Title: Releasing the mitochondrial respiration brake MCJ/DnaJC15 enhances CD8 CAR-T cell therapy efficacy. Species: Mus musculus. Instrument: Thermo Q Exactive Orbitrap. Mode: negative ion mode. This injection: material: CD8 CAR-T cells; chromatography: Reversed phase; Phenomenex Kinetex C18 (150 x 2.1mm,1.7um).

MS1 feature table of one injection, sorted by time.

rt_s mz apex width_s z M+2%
210 399.948 7.5e4 14 - -
210 365.279 7.4e4 2 - -
210 321.174 4.9e4 8 - -
210 134.897 1.1e5 4 - -
211 134.035 5.2e4 18 - -
211 231.064 4.9e4 13 - -
211 401.946 5.7e4 17 - -
211 82.954 2.5e5 16 - -
211 174.887 1.6e5 17 - -
211 159.942 1.1e5 19 - -
211 536.406 7.1e4 5 - -
211 177.913 5.2e4 9 - -
211 276.058 5.0e4 2 - -
212 217.854 3.6e5 25 - -
212 207.106 1.2e5 9 - -
212 212.979 5.7e4 12 - -
212 629.368 5.2e4 6 - -
212 256.846 1.6e5 21 - -
212 176.884 7.3e4 8 - -
212 78.919 3.9e5 19 - -
212 137.892 2.2e5 33 - -
212 159.939 5.5e5 12 - -
212 241.072 1.7e5 2 - -
212 365.279 9.3e4 5 - -
212 234.820 6.6e4 20 - -
212 345.883 6.2e4 8 - -
212 194.906 6.1e4 37 - -
212 197.077 4.9e4 11 - -
213 92.928 2.5e5 21 - -
213 199.090 7.6e4 3 - -
213 80.917 4.4e5 159 - -
213 369.268 1.0e5 9 - -
213 121.944 7.6e4 3 - -
213 229.145 5.0e4 8 - -
214 132.900 3.1e5 33 - -
214 99.926 2.5e5 30 - -
214 80.975 9.8e4 21 - -
214 628.480 9.3e4 16 - -
214 114.936 6.9e4 6 - -
214 97.328 6.8e4 3 - -
214 112.986 4.7e5 3 - -
214 202.970 1.2e5 26 - -
214 153.869 1.1e5 26 - -
214 629.473 7.2e4 13 - -
214 115.921 6.0e4 21 - -
214 261.057 7.1e4 6 - -
214 125.900 6.4e4 6 - -
215 273.075 9.3e4 15 - -
215 116.972 1.5e5 34 - -
215 349.091 8.6e4 5 - -
215 516.956 4.7e5 1 1 59
215 281.129 2.7e5 3 - -
215 94.925 1.9e5 20 - -
215 283.126 8.6e4 1 - -
215 403.138 7.9e4 7 - -
215 352.206 5.4e4 4 - -
215 569.329 3.3e5 53 - -
215 156.945 2.5e5 39 - -
215 401.141 1.8e5 15 - -
215 678.553 1.7e5 20 - -
215 654.461 1.3e5 19 - -
215 821.647 1.2e5 14 - -
215 345.168 1.1e5 18 - -
215 118.970 1.0e5 12 - -
215 353.228 7.2e4 2 - -
215 299.149 6.2e4 15 - -
215 134.865 5.8e4 15 - -
215 437.304 5.6e4 4 - -
215 824.646 5.5e4 6 - -
215 102.957 5.4e4 25 - -
216 116.926 4.3e5 2 - -
216 347.094 1.5e5 19 - -
216 229.067 1.0e5 16 - -
216 342.173 2.2e5 13 - -
216 132.868 1.0e5 9 - -
216 366.217 6.8e4 6 - -
217 213.015 4.8e4 2 - -
217 114.936 9.8e4 7 - -
217 369.268 8.3e4 4 - -
217 836.541 4.9e4 5 - -
217 389.293 1.6e5 6 - -
217 207.106 1.3e5 2 - -
217 87.009 3.8e5 12 - -
218 116.926 3.4e5 5 - -
218 178.067 2.0e5 10 - -
218 185.075 1.9e5 13 - -
218 570.331 1.3e5 42 - -
218 588.342 5.5e4 3 - -
218 343.177 7.0e4 19 - -
218 572.328 5.7e4 14 - -
218 207.106 1.6e5 2 - -
218 823.550 8.3e4 8 - -
218 537.394 7.8e4 12 - -
218 823.645 7.6e4 18 - -
218 514.359 6.7e4 16 - -
218 521.387 6.0e4 2 - -
219 123.902 1.4e5 13 - -
219 523.377 8.0e4 20 - -
219 629.368 6.1e4 7 - -
219 772.522 2.6e5 9 - -
219 627.476 2.5e5 17 - -
219 351.231 2.0e5 25 - -
219 175.080 1.0e5 11 - -
219 134.897 7.5e4 2 - -
219 797.533 6.9e4 9 - -
219 241.574 6.3e4 10 - -
219 656.459 6.0e4 8 - -
219 337.236 5.3e4 6 - -
219 134.866 5.1e4 11 - -
219 562.440 4.8e4 2 - -
220 116.937 6.3e4 10 - -
220 313.239 5.5e4 4 - -
220 677.550 3.5e5 31 - -
220 366.218 1.5e5 3 - -
220 821.534 1.2e5 12 - -
220 822.649 7.8e4 8 - -
220 624.557 5.8e4 4 - -
220 840.517 5.3e4 5 - -
220 687.579 4.9e4 3 - -
220 653.459 2.5e5 30 - -
220 795.518 1.4e5 7 - -
220 655.456 1.2e5 11 - -
220 379.244 5.6e4 4 - -
220 192.083 1.3e5 13 - -
220 97.328 1.2e5 4 - -
220 770.505 5.5e4 9 - -
220 315.181 5.0e4 6 - -
221 785.670 1.1e5 8 - -
221 313.079 7.2e4 8 - -
221 389.336 6.8e4 6 - -
221 745.502 5.3e4 6 - -
221 87.009 4.8e5 4 - -
221 513.356 1.6e5 10 - -
221 679.546 1.4e5 14 1 -
221 83.025 1.3e5 6 - -
221 111.009 1.2e5 8 - -
221 295.264 1.2e5 4 - -
221 601.461 7.4e4 4 - -
221 297.120 7.2e4 7 - -
221 136.893 6.4e4 5 - -
221 143.108 6.1e4 7 - -
221 124.052 5.2e4 7 - -
221 126.965 4.9e5 55 - -
221 403.289 1.5e5 10 - -
221 769.502 1.4e5 6 - -
221 222.121 1.2e5 10 - -
221 561.438 1.1e5 9 - -
221 223.118 8.8e4 9 - -
221 461.349 8.7e4 8 - -
221 241.145 6.1e4 4 - -
221 73.030 6.1e4 3 - -
221 405.304 6.0e4 7 - -
221 417.172 5.3e4 4 - -
221 271.228 7.4e4 9 - -
221 313.114 7.3e4 6 - -
221 160.943 7.3e4 5 - -
221 468.289 5.9e4 7 - -
221 572.327 5.6e4 3 - -
221 701.535 5.0e4 2 - -
221 517.394 4.9e4 4 - -
222 366.222 4.6e5 8 - -
222 651.521 2.3e5 9 - -
222 613.560 1.8e5 9 - -
222 306.197 1.6e5 8 - -
222 239.060 1.6e5 8 - -
222 392.317 1.3e5 7 - -
222 536.406 1.0e5 9 - -
222 533.352 9.1e4 8 - -
222 112.955 7.1e4 26 - -
222 445.372 7.0e4 8 - -
222 111.045 5.0e4 3 - -
222 279.233 4.9e4 3 - -
222 771.518 4.1e5 10 - -
222 389.292 3.2e5 8 - -
222 418.344 2.1e5 8 - -
222 344.175 1.9e5 17 - -
222 114.020 1.2e5 9 - -
222 369.268 8.0e4 4 - -
222 451.325 5.5e4 5 - -
222 395.239 5.3e4 10 - -
222 539.326 5.2e4 2 - -
222 288.073 4.8e4 4 - -
222 425.185 4.1e5 8 1 -
222 585.529 3.0e5 9 1 -
222 367.215 2.2e5 8 - -
222 701.594 2.1e5 8 1 -
222 774.538 1.4e5 7 - -
222 389.331 1.1e5 11 - -
222 417.322 1.0e5 10 - -
222 618.485 9.5e4 7 - -
222 316.258 9.1e4 9 - -
222 796.521 8.6e4 8 - -
222 227.041 8.0e4 8 - -
222 445.336 6.2e4 8 - -
222 95.025 4.8e4 3 - -
222 78.919 3.6e5 76 - -
222 371.138 1.3e5 9 - -
222 135.043 5.9e4 26 - -
223 594.376 2.0e5 9 - -
223 307.194 1.5e5 9 - -
